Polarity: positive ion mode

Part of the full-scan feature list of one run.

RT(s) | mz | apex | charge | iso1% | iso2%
697 | 473.154 | 1.3e1 | - | - | -
698 | 538.313 | 4.9e1 | - | - | -
698 | 1024.586 | 1.7e1 | - | - | -
698 | 467.120 | 1.6e1 | - | - | -
699 | 336.272 | 6.8e1 | - | - | -
699 | 532.349 | 6.4e1 | - | - | -
699 | 619.277 | 3.3e1 | - | - | -
699 | 560.183 | 3.2e1 | - | - | -
699 | 412.220 | 2.5e1 | - | - | -
699 | 540.764 | 2.1e1 | 1 | 38 | -
699 | 112.519 | 1.9e1 | - | - | -
699 | 287.632 | 2.4e1 | - | - | -
699 | 542.315 | 2.2e1 | - | - | -
699 | 453.245 | 1.6e1 | - | - | -
700 | 335.163 | 1.5e1 | - | - | -
701 | 633.219 | 2.8e1 | - | - | -
701 | 529.250 | 1.9e1 | - | - | -
701 | 569.252 | 1.6e1 | - | - | -
702 | 523.298 | 4.0e1 | - | - | -
702 | 494.323 | 1.9e1 | - | - | -
703 | 354.280 | 6.3e1 | - | - | -
703 | 115.967 | 2.8e1 | - | - | -
703 | 261.227 | 5.8e1 | - | - | -
703 | 568.240 | 2.5e1 | - | - | -
703 | 130.970 | 1.8e1 | - | - | -
703 | 145.951 | 1.5e1 | - | - | -
703 | 243.895 | 1.2e1 | - | - | -
703 | 229.147 | 1.2e1 | - | - | -
704 | 158.965 | 4.8e1 | - | - | -
704 | 497.333 | 4.5e1 | - | - | -
704 | 243.215 | 1.3e1 | - | - | -
704 | 635.208 | 3.7e1 | - | - | -
704 | 524.288 | 1.3e1 | - | - | -
706 | 496.340 | 6.9e1 | - | - | -
706 | 100.012 | 1.4e1 | - | - | -
707 | 143.962 | 2.8e1 | - | - | -
707 | 113.015 | 1.3e1 | - | - | -
709 | 471.252 | 2.6e1 | - | - | -
709 | 478.305 | 2.0e1 | - | - | -
709 | 253.061 | 1.5e1 | - | - | -
709 | 489.266 | 4.7e1 | - | - | -
710 | 651.223 | 2.1e1 | 1 | 38 | -
710 | 261.223 | 3.0e1 | - | - | -
710 | 102.091 | 1.3e1 | - | - | -
711 | 113.967 | 4.6e1 | - | - | -
711 | 128.956 | 2.1e1 | - | - | -
711 | 158.969 | 4.2e1 | - | - | -
711 | 338.277 | 3.6e1 | - | - | -
711 | 497.345 | 2.5e1 | - | - | -
711 | 580.299 | 2.2e1 | - | - | -
712 | 141.963 | 6.6e1 | - | - | -
712 | 336.268 | 4.2e1 | - | - | -
712 | 523.285 | 4.1e1 | - | - | -
712 | 619.284 | 2.2e1 | - | - | -
712 | 459.337 | 1.3e1 | - | - | -
713 | 113.016 | 2.3e1 | - | - | -
714 | 533.371 | 1.6e1 | - | - | -
714 | 201.015 | 1.3e1 | - | - | -
715 | 529.418 | 2.1e1 | - | - | -
715 | 184.989 | 3.1e1 | - | - | -
715 | 511.392 | 2.1e1 | - | - | -
716 | 485.384 | 3.0e1 | - | - | -
716 | 468.398 | 5.8e1 | - | - | -
716 | 322.303 | 2.9e1 | - | - | -
717 | 441.375 | 4.9e1 | - | - | -
717 | 139.989 | 3.8e1 | - | - | -
717 | 489.269 | 5.3e1 | - | - | -
717 | 313.244 | 4.1e1 | - | - | -
718 | 352.315 | 3.5e1 | - | - | -
718 | 402.294 | 3.3e1 | - | - | -
718 | 113.020 | 2.1e1 | - | - | -
718 | 411.361 | 2.1e1 | - | - | -
718 | 158.006 | 1.7e1 | - | - | -
718 | 485.393 | 2.9e1 | - | - | -
719 | 446.327 | 2.2e1 | - | - | -
720 | 528.413 | 6.5e1 | - | - | -
721 | 158.966 | 4.2e1 | - | - | -
721 | 394.351 | 2.7e1 | - | - | -
722 | 507.279 | 4.2e1 | - | - | -
722 | 139.989 | 3.5e1 | - | - | -
722 | 508.271 | 1.2e1 | - | - | -
722 | 144.988 | 1.2e1 | - | - | -
723 | 616.472 | 1.6e1 | - | - | -
723 | 393.325 | 3.7e1 | - | - | -
723 | 261.229 | 3.7e1 | - | - | -
723 | 143.962 | 3.4e1 | - | - | -
723 | 467.362 | 2.4e1 | - | - | -
723 | 542.429 | 2.4e1 | - | - | -
723 | 465.270 | 1.7e1 | - | - | -
723 | 137.965 | 1.2e1 | - | - | -
724 | 397.338 | 2.6e1 | - | - | -
724 | 110.020 | 3.6e1 | - | - | -
724 | 459.329 | 2.4e1 | - | - | -
724 | 597.297 | 2.1e1 | - | - | -
725 | 415.303 | 5.7e1 | - | - | -
725 | 572.457 | 3.0e1 | - | - | -
725 | 140.994 | 1.7e1 | - | - | -
726 | 446.333 | 2.3e1 | - | - | -
726 | 128.955 | 1.7e1 | - | - | -
726 | 529.420 | 2.0e1 | - | - | -
726 | 456.306 | 1.8e1 | - | - | -
726 | 113.018 | 1.7e1 | - | - | -
727 | 423.336 | 5.5e1 | - | - | -
727 | 155.006 | 1.4e1 | - | - | -
728 | 579.303 | 6.3e1 | - | - | -
728 | 291.257 | 5.7e1 | - | - | -
728 | 358.271 | 2.6e1 | - | - | -
728 | 130.968 | 1.7e1 | - | - | -
728 | 454.385 | 5.3e1 | - | - | -
728 | 313.243 | 4.4e1 | - | - | -
728 | 394.356 | 4.2e1 | - | - | -
728 | 532.381 | 1.7e1 | - | - | -
729 | 322.302 | 2.6e1 | 1 | 24 | -
729 | 480.325 | 2.1e1 | - | - | -
729 | 415.316 | 4.3e1 | - | - | -
729 | 115.964 | 2.6e1 | - | - | -
730 | 433.238 | 4.7e1 | - | - | -
730 | 113.969 | 3.4e1 | - | - | -
730 | 143.965 | 3.3e1 | - | - | -
730 | 393.321 | 2.0e1 | - | - | -
730 | 402.305 | 3.7e1 | - | - | -
730 | 243.895 | 1.5e1 | - | - | -
731 | 112.520 | 2.5e1 | - | - | -
731 | 128.955 | 1.6e1 | - | - | -
732 | 139.992 | 5.1e1 | - | - | -
732 | 580.285 | 2.6e1 | - | - | -
732 | 459.343 | 2.0e1 | - | - | -
732 | 165.991 | 1.2e1 | - | - | -
732 | 371.284 | 3.7e1 | - | - | -
732 | 115.969 | 2.5e1 | - | - | -
733 | 455.304 | 6.5e1 | - | - | -
733 | 433.244 | 3.8e1 | - | - | -
734 | 143.961 | 3.0e1 | - | - | -
735 | 113.966 | 3.9e1 | - | - | -
735 | 394.359 | 2.8e1 | - | - | -
735 | 262.150 | 1.2e1 | - | - | -
735 | 241.891 | 2.4e1 | - | - | -
736 | 393.322 | 1.5e1 | - | - | -
736 | 518.320 | 1.5e1 | - | - | -
737 | 110.020 | 3.1e1 | - | - | -
737 | 276.634 | 1.2e1 | - | - | -
737 | 576.416 | 1.2e1 | - | - | -
737 | 111.523 | 3.8e1 | - | - | -
737 | 145.954 | 1.7e1 | - | - | -
737 | 156.988 | 1.3e1 | - | - | -
738 | 433.240 | 3.9e1 | - | - | -
738 | 619.288 | 1.6e1 | - | - | -
739 | 158.963 | 3.4e1 | - | - | -
739 | 130.971 | 1.3e1 | - | - | -
740 | 101.507 | 1.2e1 | - | - | -
740 | 141.965 | 6.2e1 | - | - | -
741 | 580.294 | 1.6e1 | - | - | -
741 | 277.219 | 1.2e1 | - | - | -
741 | 336.281 | 2.5e1 | - | - | -
742 | 184.990 | 3.8e1 | - | - | -
743 | 158.968 | 3.4e1 | - | - | -
743 | 128.956 | 2.1e1 | - | - | -
743 | 480.312 | 3.5e1 | - | - | -
743 | 115.967 | 3.2e1 | - | - | -
743 | 415.232 | 3.2e1 | - | - | -
745 | 158.964 | 3.2e1 | - | - | -
745 | 433.241 | 3.6e1 | - | - | -
745 | 489.284 | 1.4e1 | - | - | -
746 | 512.423 | 2.0e1 | - | - | -
746 | 433.246 | 2.4e1 | - | - | -
747 | 184.988 | 3.9e1 | - | - | -
747 | 138.975 | 1.4e1 | - | - | -
748 | 556.457 | 2.2e1 | - | - | -
748 | 489.269 | 1.5e1 | - | - | -
749 | 243.885 | 1.7e1 | - | - | -
751 | 140.958 | 1.5e1 | - | - | -
751 | 143.962 | 4.0e1 | - | - | -
751 | 101.069 | 1.5e1 | - | - | -
752 | 141.963 | 6.4e1 | - | - | -
752 | 145.958 | 1.8e1 | - | - | -
753 | 184.991 | 3.6e1 | - | - | -
754 | 512.428 | 4.1e1 | - | - | -
754 | 473.347 | 2.7e1 | - | - | -
754 | 433.238 | 2.0e1 | - | - | -
755 | 111.519 | 3.9e1 | - | - | -
755 | 128.956 | 1.9e1 | - | - | -
756 | 556.441 | 2.3e1 | - | - | -
756 | 158.005 | 1.6e1 | - | - | -
756 | 513.416 | 1.6e1 | - | - | -
757 | 523.367 | 6.2e1 | - | - | -
757 | 139.991 | 5.7e1 | - | - | -
758 | 468.393 | 4.4e1 | - | - | -
758 | 182.969 | 3.5e1 | - | - | -
758 | 149.027 | 2.6e1 | - | - | -
759 | 142.990 | 1.9e1 | - | - | -
759 | 313.914 | 1.3e1 | - | - | -
760 | 115.967 | 2.7e1 | - | - | -
760 | 100.013 | 1.9e1 | - | - | -
760 | 241.891 | 3.1e1 | - | - | -
761 | 468.399 | 4.4e1 | - | - | -
761 | 112.518 | 2.7e1 | - | - | -
761 | 469.391 | 1.4e1 | - | - | -
762 | 451.365 | 3.0e1 | - | - | -
762 | 117.964 | 1.6e1 | - | - | -
763 | 145.959 | 1.6e1 | - | - | -
